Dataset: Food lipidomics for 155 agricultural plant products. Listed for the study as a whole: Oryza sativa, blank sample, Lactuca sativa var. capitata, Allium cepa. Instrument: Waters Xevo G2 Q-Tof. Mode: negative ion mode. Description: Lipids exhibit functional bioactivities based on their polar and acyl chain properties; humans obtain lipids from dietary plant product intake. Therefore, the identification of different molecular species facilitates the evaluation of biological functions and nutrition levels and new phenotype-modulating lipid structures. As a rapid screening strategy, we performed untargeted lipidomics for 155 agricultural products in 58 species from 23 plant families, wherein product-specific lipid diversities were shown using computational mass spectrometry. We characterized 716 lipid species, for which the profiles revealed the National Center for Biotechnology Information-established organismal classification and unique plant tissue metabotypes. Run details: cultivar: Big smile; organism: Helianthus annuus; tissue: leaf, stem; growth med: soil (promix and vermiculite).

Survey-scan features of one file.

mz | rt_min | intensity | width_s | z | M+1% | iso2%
106.042 | 2.40 | 2.1e2 | 1 | - | - | -
767.446 | 2.40 | 2.7e2 | 2 | - | - | -
693.449 | 2.40 | 4.3e2 | 6 | - | - | -
162.837 | 2.40 | 1.8e2 | 2 | - | - | -
255.825 | 2.41 | 2.5e2 | 4 | - | - | -
672.466 | 2.41 | 4.0e2 | 1 | - | - | -
199.802 | 2.41 | 2.7e2 | 6 | - | - | -
782.458 | 2.42 | 6.2e2 | 3 | 1 | 49 | -
799.490 | 2.42 | 4.1e2 | 3 | - | - | -
647.429 | 2.42 | 3.1e2 | 2 | - | - | -
871.501 | 2.42 | 2.9e2 | 2 | - | - | -
493.318 | 2.42 | 2.5e2 | 2 | - | - | -
662.398 | 2.42 | 1.8e2 | 4 | - | - | -
635.384 | 2.42 | 6.1e2 | 3 | - | - | -
116.928 | 2.42 | 1.8e2 | 5 | - | - | -
854.480 | 2.43 | 4.7e2 | 4 | - | - | -
789.449 | 2.43 | 2.2e2 | 2 | - | - | -
109.039 | 2.43 | 6.0e2 | 5 | - | - | -
635.394 | 2.43 | 7.4e2 | 2 | - | - | -
257.812 | 2.43 | 2.3e2 | 2 | - | - | -
123.055 | 2.44 | 1.8e2 | 1 | - | - | -
522.360 | 2.44 | 1.7e2 | 2 | - | - | -
870.475 | 2.44 | 4.2e2 | 4 | - | - | -
407.279 | 2.45 | 4.1e2 | 1 | - | - | -
195.816 | 2.45 | 5.2e2 | 2 | - | - | -
221.840 | 2.45 | 4.4e2 | 2 | - | - | -
851.455 | 2.45 | 3.2e2 | 3 | - | - | -
261.890 | 2.45 | 2.5e2 | 3 | - | - | -
695.459 | 2.46 | 7.7e2 | 4 | - | - | -
344.289 | 2.46 | 7.6e2 | 3 | - | - | -
195.812 | 2.46 | 7.3e2 | 2 | - | - | -
773.459 | 2.46 | 3.3e2 | 2 | - | - | -
257.819 | 2.46 | 2.4e2 | 1 | - | - | -
101.936 | 2.46 | 1.9e2 | 2 | - | - | -
847.485 | 2.46 | 6.2e2 | 2 | 1 | 52 | -
472.293 | 2.46 | 4.5e2 | 1 | - | - | -
320.716 | 2.47 | 2.6e2 | 1 | - | - | -
322.713 | 2.47 | 1.9e2 | 4 | - | - | -
160.840 | 2.47 | 1.7e2 | 3 | - | - | -
569.280 | 2.48 | 2.7e2 | 2 | - | - | -
572.129 | 2.48 | 2.8e2 | 1 | - | - | -
746.458 | 2.48 | 6.6e2 | 1 | - | - | -
635.380 | 2.49 | 3.6e2 | 1 | - | - | -
106.040 | 2.49 | 2.5e2 | 2 | - | - | -
219.841 | 2.49 | 5.3e2 | 2 | - | - | -
693.449 | 2.49 | 5.1e2 | 2 | - | - | -
697.473 | 2.49 | 4.0e2 | 3 | - | - | -
762.252 | 2.49 | 3.3e2 | 1 | - | - | -
610.382 | 2.50 | 1.7e2 | 4 | - | - | -
402.270 | 2.50 | 3.0e2 | 2 | - | - | -
868.507 | 2.50 | 3.0e2 | 1 | - | - | -
864.496 | 2.51 | 4.6e2 | 1 | - | - | -
137.009 | 2.51 | 2.1e2 | 3 | - | - | -
746.465 | 2.51 | 7.2e2 | 3 | - | - | -
197.808 | 2.51 | 5.4e2 | 3 | - | - | -
635.391 | 2.51 | 4.5e2 | 2 | - | - | -
847.490 | 2.52 | 3.8e2 | 3 | - | - | -
221.841 | 2.52 | 2.9e2 | 2 | - | - | -
760.256 | 2.52 | 2.5e2 | 5 | - | - | -
577.372 | 2.52 | 4.5e2 | 1 | - | - | -
867.518 | 2.52 | 2.6e2 | 3 | - | - | -
857.482 | 2.52 | 2.2e2 | 3 | - | - | -
843.501 | 2.53 | 3.9e2 | 1 | - | - | -
652.417 | 2.53 | 3.4e2 | 4 | - | - | -
853.507 | 2.53 | 3.3e2 | 2 | - | - | -
159.978 | 2.53 | 3.2e2 | 3 | - | - | -
697.480 | 2.53 | 2.4e2 | 2 | - | - | -
774.475 | 2.53 | 1.9e2 | 3 | - | - | -
174.957 | 2.53 | 1.6e2 | 2 | - | - | -
219.847 | 2.54 | 7.3e2 | 5 | - | - | -
123.056 | 2.54 | 2.3e2 | 5 | - | - | -
635.385 | 2.54 | 5.3e2 | 4 | - | - | -
695.455 | 2.54 | 5.9e2 | 2 | - | - | -
408.315 | 2.55 | 3.6e2 | 2 | - | - | -
560.339 | 2.55 | 2.2e2 | 2 | - | - | -
806.520 | 2.55 | 2.1e2 | 2 | - | - | -
221.843 | 2.55 | 4.4e2 | 6 | - | - | -
255.823 | 2.56 | 3.9e2 | 4 | - | - | -
672.463 | 2.56 | 3.6e2 | 4 | - | - | -
610.368 | 2.56 | 2.7e2 | 1 | - | - | -
144.879 | 2.56 | 1.7e2 | 6 | - | - | -
478.322 | 2.56 | 5.0e2 | 3 | - | - | -
561.337 | 2.56 | 4.5e2 | 3 | - | - | -
755.439 | 2.56 | 2.5e2 | 4 | - | - | -
637.312 | 2.56 | 1.9e2 | 2 | - | - | -
513.303 | 2.57 | 5.9e2 | 4 | - | - | -
586.361 | 2.57 | 2.6e2 | 2 | - | - | -
540.318 | 2.58 | 5.7e2 | 3 | - | - | -
634.400 | 2.58 | 2.4e2 | 4 | - | - | -
868.522 | 2.59 | 3.8e2 | 3 | - | - | -
854.471 | 2.59 | 2.7e2 | 4 | - | - | -
839.466 | 2.59 | 2.0e2 | 3 | - | - | -
671.456 | 2.60 | 5.8e2 | 4 | - | - | -
757.414 | 2.60 | 3.5e2 | 4 | - | - | -
821.508 | 2.60 | 3.4e2 | 5 | - | - | -
853.492 | 2.60 | 3.0e2 | 3 | - | - | -
852.525 | 2.61 | 7.1e2 | 7 | 1 | 44 | -
805.517 | 2.61 | 5.2e2 | 3 | - | - | -
869.499 | 2.61 | 3.6e2 | 2 | - | - | -
528.102 | 2.61 | 2.3e2 | 6 | - | - | -
695.469 | 2.61 | 6.5e2 | 4 | - | - | -
671.472 | 2.61 | 6.2e2 | 4 | - | - | -
805.493 | 2.61 | 3.2e2 | 3 | - | - | -
867.508 | 2.62 | 6.1e2 | 3 | - | - | -
180.839 | 2.63 | 7.7e2 | 7 | - | - | -
669.460 | 2.63 | 3.6e2 | 2 | - | - | -
697.481 | 2.63 | 3.5e2 | 3 | - | - | -
849.501 | 2.63 | 2.7e2 | 4 | - | - | -
858.492 | 2.63 | 2.6e2 | 4 | - | - | -
123.055 | 2.63 | 1.6e2 | 2 | - | - | -
855.479 | 2.64 | 5.9e2 | 2 | - | - | -
868.510 | 2.64 | 4.9e2 | 4 | 1 | 54 | -
199.807 | 2.64 | 2.5e2 | 2 | - | - | -
197.807 | 2.64 | 5.9e2 | 5 | - | - | -
784.478 | 2.64 | 5.0e2 | 3 | - | - | -
371.280 | 2.64 | 2.9e2 | 2 | - | - | -
872.539 | 2.64 | 2.6e2 | 2 | - | - | -
694.461 | 2.64 | 2.4e2 | 2 | - | - | -
480.360 | 2.64 | 2.0e2 | 1 | - | - | -
966.486 | 2.65 | 1.7e2 | 1 | - | - | -
160.843 | 2.65 | 1.7e2 | 2 | - | - | -
671.470 | 2.65 | 6.2e2 | 1 | - | - | -
670.458 | 2.65 | 2.4e2 | 1 | - | - | -
841.485 | 2.66 | 7.3e2 | 4 | - | - | -
691.438 | 2.66 | 3.0e2 | 5 | - | - | -
871.502 | 2.66 | 2.2e2 | 2 | - | - | -
255.824 | 2.66 | 2.4e2 | 3 | - | - | -
162.837 | 2.66 | 1.8e2 | 5 | - | - | -
793.474 | 2.67 | 1.8e2 | 6 | - | - | -
144.881 | 2.67 | 1.6e2 | 2 | - | - | -
695.468 | 2.67 | 5.8e2 | 7 | 1 | 59 | -
257.822 | 2.67 | 3.7e2 | 2 | - | - | -
419.321 | 2.67 | 2.9e2 | 3 | - | - | -
1013.555 | 2.67 | 5.0e2 | 2 | - | - | -
180.841 | 2.68 | 7.2e2 | 6 | - | - | -
219.845 | 2.68 | 4.6e2 | 12 | - | - | -
195.816 | 2.68 | 4.4e2 | 3 | - | - | -
162.842 | 2.68 | 3.6e2 | 6 | - | - | -
760.253 | 2.68 | 2.4e2 | 4 | - | - | -
853.483 | 2.68 | 2.3e2 | 4 | - | - | -
447.310 | 2.69 | 6.0e2 | 4 | - | - | -
300.258 | 2.69 | 3.2e2 | 5 | - | - | -
635.395 | 2.69 | 2.4e2 | 4 | - | - | -
949.559 | 2.70 | 6.0e2 | 6 | - | - | -
988.534 | 2.70 | 4.4e2 | 6 | 1 | 96 | -
786.463 | 2.70 | 3.1e2 | 3 | - | - | -
1005.550 | 2.71 | 5.8e2 | 6 | - | - | -
435.311 | 2.71 | 5.0e2 | 6 | - | - | -
1006.541 | 2.71 | 3.3e2 | 3 | - | - | -
1081.566 | 2.71 | 3.0e2 | 5 | - | - | -
1065.527 | 2.73 | 7.6e2 | 3 | - | - | -
461.329 | 2.73 | 6.1e2 | 4 | - | - | -
606.198 | 2.73 | 5.0e2 | 2 | - | - | -
604.208 | 2.73 | 3.9e2 | 4 | 1 | 50 | -
1049.536 | 2.73 | 3.0e2 | 4 | - | - | -
477.327 | 2.73 | 2.6e2 | 3 | - | - | -
159.974 | 2.73 | 2.5e2 | 5 | - | - | -
320.717 | 2.73 | 2.2e2 | 5 | - | - | -
1030.565 | 2.74 | 4.1e2 | 6 | - | - | -
640.183 | 2.74 | 3.4e2 | 4 | - | - | -
513.301 | 2.74 | 2.9e2 | 4 | - | - | -
1032.569 | 2.74 | 2.2e2 | 5 | - | - | -
557.110 | 2.76 | 2.6e2 | 2 | - | - | -
327.289 | 2.76 | 5.7e2 | 4 | - | - | -
142.885 | 2.76 | 2.0e2 | 3 | - | - | -
137.009 | 2.76 | 1.7e2 | 4 | - | - | -
393.298 | 2.77 | 6.8e2 | 3 | - | - | -
854.517 | 2.77 | 5.2e2 | 3 | 1 | 81 | 56
491.343 | 2.77 | 3.4e2 | 2 | - | - | -
524.366 | 2.77 | 2.5e2 | 3 | - | - | -
671.461 | 2.77 | 6.2e2 | 6 | - | - | -
195.815 | 2.77 | 3.4e2 | 3 | - | - | -
435.320 | 2.77 | 3.1e2 | 7 | - | - | -
693.453 | 2.78 | 5.2e2 | 1 | - | - | -
465.309 | 2.78 | 2.9e2 | 3 | - | - | -
694.448 | 2.78 | 1.9e2 | 2 | - | - | -
144.882 | 2.78 | 1.6e2 | 5 | - | - | -
855.497 | 2.78 | 3.9e2 | 3 | - | - | -
838.523 | 2.78 | 3.7e2 | 3 | - | - | -
853.527 | 2.78 | 2.8e2 | 2 | - | - | -
769.439 | 2.78 | 1.9e2 | 1 | - | - | -
221.843 | 2.79 | 4.3e2 | 2 | - | - | -
197.808 | 2.79 | 4.3e2 | 2 | - | - | -
696.445 | 2.79 | 3.8e2 | 1 | - | - | -
799.468 | 2.79 | 2.5e2 | 2 | - | - | -
865.505 | 2.79 | 1.7e2 | 3 | - | - | -
829.483 | 2.79 | 6.3e2 | 3 | - | - | -
537.380 | 2.79 | 3.4e2 | 3 | - | - | -
863.481 | 2.79 | 2.7e2 | 3 | - | - | -
554.338 | 2.79 | 2.4e2 | 2 | - | - | -
671.471 | 2.80 | 6.4e2 | 3 | - | - | -
485.304 | 2.80 | 3.6e2 | 3 | - | - | -
800.476 | 2.80 | 1.9e2 | 3 | - | - | -
199.802 | 2.80 | 1.8e2 | 3 | - | - | -
160.841 | 2.80 | 1.6e2 | 2 | - | - | -
158.976 | 2.81 | 6.8e2 | 3 | - | - | -
197.804 | 2.81 | 5.7e2 | 4 | - | - | -
221.841 | 2.81 | 4.2e2 | 3 | - | - | -
696.459 | 2.81 | 2.9e2 | 4 | - | - | -
431.318 | 2.81 | 2.5e2 | 3 | - | - | -
